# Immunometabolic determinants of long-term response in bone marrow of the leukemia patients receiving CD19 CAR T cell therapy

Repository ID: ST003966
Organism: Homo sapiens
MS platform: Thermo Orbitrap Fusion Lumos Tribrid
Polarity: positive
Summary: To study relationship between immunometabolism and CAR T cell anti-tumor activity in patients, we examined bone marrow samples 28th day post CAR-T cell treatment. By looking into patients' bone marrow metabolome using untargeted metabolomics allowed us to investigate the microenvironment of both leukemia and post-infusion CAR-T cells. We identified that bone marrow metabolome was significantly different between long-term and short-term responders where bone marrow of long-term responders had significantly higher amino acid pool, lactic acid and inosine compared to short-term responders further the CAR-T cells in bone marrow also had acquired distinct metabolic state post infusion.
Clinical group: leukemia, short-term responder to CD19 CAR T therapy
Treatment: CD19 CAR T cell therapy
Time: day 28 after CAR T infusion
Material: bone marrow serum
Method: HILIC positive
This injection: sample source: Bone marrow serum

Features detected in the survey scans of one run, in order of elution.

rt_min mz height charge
3.01 198.1853 2.0e5 -
3.01 424.3629 1.9e5 -
3.01 143.0816 1.7e5 -
3.02 75.0998 2.7e5 -
3.02 745.5934 2.3e5 -
3.02 87.3999 2.0e5 -
3.02 87.0651 1.7e5 -
3.02 87.2875 1.7e5 -
3.03 107.0491 1.6e6 1
3.03 124.0869 1.6e6 -
3.04 87.4015 1.9e5 -
3.04 199.0825 1.7e5 -
3.05 427.3611 3.6e5 -
3.05 425.3458 2.2e5 -
3.06 790.6203 2.5e5 -
3.06 199.1805 1.8e5 -
3.07 92.0369 2.4e5 -
3.07 568.3401 2.0e5 -
3.08 178.2899 1.5e6 -
3.09 107.0491 1.5e6 -
3.10 98.9841 4.7e5 -
3.10 746.6049 3.6e5 -
3.10 87.1759 3.3e5 -
3.10 770.5684 2.8e5 -
3.10 750.5429 2.0e5 -
3.10 768.5530 1.9e5 -
3.10 200.9968 1.7e5 -
3.11 773.5884 3.7e5 -
3.11 133.0760 1.8e5 -
3.12 752.5592 1.8e5 -
3.13 754.5380 5.2e5 1
3.13 744.5899 5.2e5 -
3.13 87.1775 2.0e5 -
3.14 242.2117 1.7e5 -
3.15 198.1488 2.0e5 -
3.15 178.1227 1.7e5 -
3.16 774.5975 2.5e5 -
3.16 212.1646 1.9e5 -
3.18 772.5844 6.3e5 -
3.18 84.5092 3.6e5 -
3.18 344.2279 2.0e5 -
3.18 84.0631 1.7e5 -
3.19 184.0734 1.8e6 -
3.19 178.2878 1.4e6 -
3.19 84.3967 5.9e5 -
3.19 84.5101 2.8e5 -
3.19 313.1184 2.0e5 -
3.20 114.0913 1.1e6 -
3.20 178.2909 9.6e5 -
3.20 329.1133 4.2e5 -
3.20 142.0612 3.6e5 -
3.20 724.5273 2.8e5 -
3.20 84.6208 2.2e5 -
3.20 124.0869 1.6e6 -
3.20 186.9954 3.7e5 -
3.20 438.3791 2.8e5 -
3.20 189.6417 1.8e5 -
3.21 104.9923 4.3e5 -
3.21 308.2797 2.3e5 -
3.21 84.6222 1.7e5 -
3.21 115.0753 1.7e5 -
3.22 84.2853 1.5e6 -
3.23 125.0709 1.9e6 1
3.23 426.3580 1.2e6 -
3.23 84.2869 8.3e5 -
3.23 746.5688 4.9e5 1
3.23 84.3984 3.4e5 -
3.23 224.1759 2.2e5 -
3.23 367.2378 1.7e5 -
3.24 124.0869 1.4e6 -
3.24 146.9803 5.6e5 -
3.24 282.2792 4.0e5 -
3.24 284.0918 1.7e5 -
3.26 300.2900 2.6e5 -
3.26 354.3367 2.0e5 -
3.26 394.3526 2.0e5 -
3.27 550.6285 1.6e5 -
3.28 300.1344 1.7e5 -
3.30 86.0600 1.1e6 -
3.30 400.3422 1.0e6 1
3.30 313.1183 1.8e5 -
3.30 81.0699 1.8e5 -
3.31 424.3424 6.0e5 -
3.32 744.5537 6.4e5 -
3.32 268.9985 6.1e5 -
3.32 179.1179 2.6e5 -
3.32 368.2795 2.5e5 -
3.32 446.1809 2.1e5 -
3.33 178.2898 1.1e6 -
3.33 139.1230 8.8e5 -
3.33 128.0706 2.6e5 -
3.33 372.3109 2.3e5 -
3.33 371.2987 1.7e5 -
3.34 148.0968 4.2e5 -
3.34 768.5529 3.7e5 -
3.34 280.2635 1.9e5 -
3.34 485.2574 1.9e5 -
3.34 272.1502 1.8e5 -
3.35 114.0913 9.5e5 -
3.35 171.1492 5.9e5 -
